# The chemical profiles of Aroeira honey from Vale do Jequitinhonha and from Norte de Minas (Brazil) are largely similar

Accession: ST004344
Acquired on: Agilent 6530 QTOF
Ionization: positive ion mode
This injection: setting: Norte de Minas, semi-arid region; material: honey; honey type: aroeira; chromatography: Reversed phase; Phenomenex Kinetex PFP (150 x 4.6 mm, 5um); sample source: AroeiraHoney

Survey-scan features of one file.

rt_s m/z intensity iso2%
708 359.014 3.9e3 -
708 221.023 3.2e3 -
708 479.116 3.2e3 -
708 194.967 3.1e3 -
708 365.024 3.0e3 -
708 414.263 2.8e3 -
708 218.041 2.5e3 -
708 288.970 2.4e3 -
708 235.053 2.2e3 -
708 251.018 1.9e3 -
708 386.102 1.8e3 -
708 369.094 1.7e3 -
708 441.292 1.7e3 -
708 364.123 1.5e3 -
708 209.006 1.5e3 -
708 198.121 1.4e3 -
708 108.050 1.4e3 -
708 123.037 1.4e3 -
708 195.091 1.3e3 -
708 142.057 1.3e3 -
708 127.031 1.1e3 -
708 107.043 5.1e3 -
708 232.021 4.5e3 -
708 175.017 4.3e3 -
708 368.091 4.2e3 -
708 217.045 3.6e3 -
708 363.114 3.3e3 -
708 371.058 2.5e3 -
708 384.069 2.4e3 -
708 358.009 2.1e3 -
708 241.937 1.9e3 -
708 323.132 1.8e3 -
708 453.171 1.5e3 -
708 401.083 1.4e3 -
708 253.066 1.3e3 -
708 161.088 1.1e3 -
708 197.109 1.1e3 -
709 234.055 5.1e3 -
709 389.201 2.1e3 -
709 385.108 1.5e3 -
709 255.113 1.1e3 -
709 234.199 1.1e3 -
709 262.231 3.8e3 -
709 289.094 3.5e3 -
709 402.081 2.0e3 -
709 221.110 1.7e3 -
709 198.142 1.6e3 -
709 151.104 1.4e3 -
709 235.087 1.4e3 -
709 311.075 1.1e3 -
710 369.144 4.9e3 16
710 209.110 4.5e3 -
710 191.099 3.8e3 -
710 291.189 3.8e3 -
710 181.115 3.6e3 -
710 111.038 3.0e3 -
710 163.105 2.4e3 -
710 135.109 2.0e3 -
710 325.113 1.9e3 -
710 355.164 1.7e3 -
710 362.093 1.5e3 -
710 269.099 1.4e3 -
710 111.079 1.3e3 -
710 246.199 3.4e3 -
710 253.098 1.8e3 -
710 153.121 1.7e3 -
710 201.118 1.6e3 -
710 210.141 1.6e3 -
710 273.166 1.4e3 -
710 223.056 1.3e3 -
710 338.097 1.2e3 -
710 195.062 1.1e3 -
710 127.067 1.1e3 -
711 270.108 2.5e3 -
711 382.146 1.9e3 -
711 149.089 1.9e3 -
711 154.053 1.6e3 -
711 119.077 1.2e3 -
711 243.149 2.2e3 -
711 265.097 1.6e3 -
711 281.036 1.4e3 -
711 136.014 1.3e3 -
711 431.185 1.2e3 -
711 394.156 1.2e3 -
712 264.095 3.4e3 -
712 299.085 1.8e3 -
712 282.106 1.6e3 -
712 297.023 1.5e3 -
712 454.196 1.5e3 -
712 271.108 1.4e3 -
712 275.112 3.2e3 -
712 428.225 2.9e3 -
712 278.168 1.6e3 -
712 151.068 1.3e3 -
712 263.118 1.3e3 -
712 291.109 1.2e3 -
713 121.057 3.3e3 -
713 581.274 1.9e3 -
713 257.102 1.8e3 -
713 289.120 1.2e3 -
